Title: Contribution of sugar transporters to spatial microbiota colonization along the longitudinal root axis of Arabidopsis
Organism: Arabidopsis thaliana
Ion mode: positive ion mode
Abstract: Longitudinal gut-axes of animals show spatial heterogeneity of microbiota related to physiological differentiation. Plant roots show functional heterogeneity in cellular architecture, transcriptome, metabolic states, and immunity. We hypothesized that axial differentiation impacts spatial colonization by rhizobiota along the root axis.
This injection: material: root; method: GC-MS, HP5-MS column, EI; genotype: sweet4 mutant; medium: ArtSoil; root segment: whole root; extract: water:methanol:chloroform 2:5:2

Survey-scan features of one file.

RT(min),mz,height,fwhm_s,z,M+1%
15.55,229.1,5.9e3,2,-,-
15.55,143.0,5.8e3,2,-,-
15.55,190.0,3.4e3,2,-,-
15.55,231.1,2.3e3,2,-,-
15.55,230.1,2.2e3,5,-,-
15.55,405.1,1.7e3,2,-,-
15.55,379.1,1.5e3,2,1,35
15.55,169.0,1.5e3,3,-,-
15.55,245.0,3.2e3,2,-,-
15.55,102.0,2.6e3,3,-,-
15.57,297.1,2.0e3,3,1,28
15.58,221.1,8.7e3,3,1,25
15.58,270.2,7.5e3,2,-,-
15.58,369.1,1.8e3,2,-,-
15.58,295.0,4.4e3,2,1,29
15.58,281.0,4.1e3,2,1,31
15.59,140.0,6.6e3,2,-,-
15.60,246.0,2.1e3,2,-,-
15.63,144.1,3.9e3,2,-,-
15.63,106.0,2.4e3,3,-,-
15.63,84.1,1.3e4,2,-,-
15.63,105.0,1.3e4,2,-,-
15.63,109.1,1.1e4,2,-,-
15.63,99.0,1.0e4,2,-,-
15.63,85.1,9.5e3,2,-,-
15.63,70.1,9.1e3,2,-,-
15.63,112.1,7.4e3,2,-,-
15.63,135.1,6.7e3,2,-,-
15.63,107.0,6.0e3,2,-,-
15.63,115.0,5.0e3,2,-,-
15.63,68.1,4.7e3,2,-,-
15.63,125.1,4.6e3,2,-,-
15.63,172.1,4.3e3,2,-,-
15.63,182.1,3.2e3,2,-,-
15.63,155.0,3.1e3,2,-,-
15.63,88.0,2.7e3,2,-,-
15.63,110.0,2.3e3,2,-,-
15.63,167.0,2.1e3,2,-,-
15.63,177.0,1.5e3,3,-,-
15.63,257.2,1.3e4,2,1,29
15.63,271.2,1.1e4,2,-,-
15.63,89.0,1.1e4,2,-,-
15.63,299.2,9.2e3,2,1,29
15.63,227.1,8.9e3,2,1,25
15.63,173.1,8.0e3,2,-,-
15.63,188.1,8.0e3,2,-,-
15.63,213.1,7.6e3,2,-,-
15.63,215.1,7.5e3,2,-,-
15.63,101.0,6.9e3,2,-,-
15.63,93.0,6.6e3,2,-,-
15.63,241.1,6.6e3,2,1,28
15.63,199.1,6.4e3,2,1,24
15.63,121.1,5.6e3,2,-,-
15.63,174.1,5.3e3,2,-,-
15.63,96.1,5.1e3,2,-,-
15.63,195.1,5.1e3,2,-,-
15.63,82.0,5.0e3,2,-,-
15.63,154.1,5.0e3,1,-,-
15.63,216.1,4.9e3,2,-,-
15.63,230.1,4.9e3,2,-,-
15.63,327.2,4.7e3,2,-,-
15.63,87.0,4.6e3,2,-,-
15.63,91.0,4.6e3,2,-,-
15.63,86.0,4.5e3,2,-,-
15.63,255.1,4.1e3,2,-,-
15.63,272.1,3.7e3,2,-,-
15.63,123.1,3.7e3,2,-,-
15.63,113.0,3.6e3,2,-,-
15.63,139.0,3.1e3,2,-,-
15.63,311.2,3.0e3,2,-,-
15.63,209.1,2.9e3,2,-,-
15.63,153.1,2.7e3,2,-,-
15.63,141.0,2.4e3,2,-,-
15.63,80.0,2.3e3,4,-,-
15.63,90.0,2.3e3,2,-,-
15.63,168.1,2.1e3,2,-,-
15.63,163.0,2.1e3,2,-,-
15.63,196.1,2.0e3,2,-,-
15.63,181.1,1.9e3,2,-,-
15.63,273.1,1.8e3,2,-,-
15.63,175.0,1.8e3,3,-,-
15.63,158.0,1.6e3,2,-,-
15.63,94.0,1.6e3,2,-,-
15.64,361.2,1.4e4,2,1,39
15.64,157.0,6.5e3,2,-,-
15.64,204.1,6.5e3,2,-,-
15.64,283.2,6.2e3,2,1,32
15.64,189.0,4.1e3,2,-,-
15.64,231.1,2.7e3,2,-,-
15.64,214.1,2.1e3,2,-,-
15.64,137.1,1.7e3,2,-,-
15.64,151.0,1.7e3,3,-,-
15.64,162.0,1.5e3,2,-,-
15.64,169.0,5.0e3,2,-,-
15.64,156.0,3.4e3,2,-,-
15.64,331.1,2.8e3,3,-,-
15.64,332.1,1.6e3,2,-,-
15.70,205.1,7.0e3,3,-,-
15.70,282.1,3.3e3,2,1,31
15.70,307.1,3.1e3,3,1,29
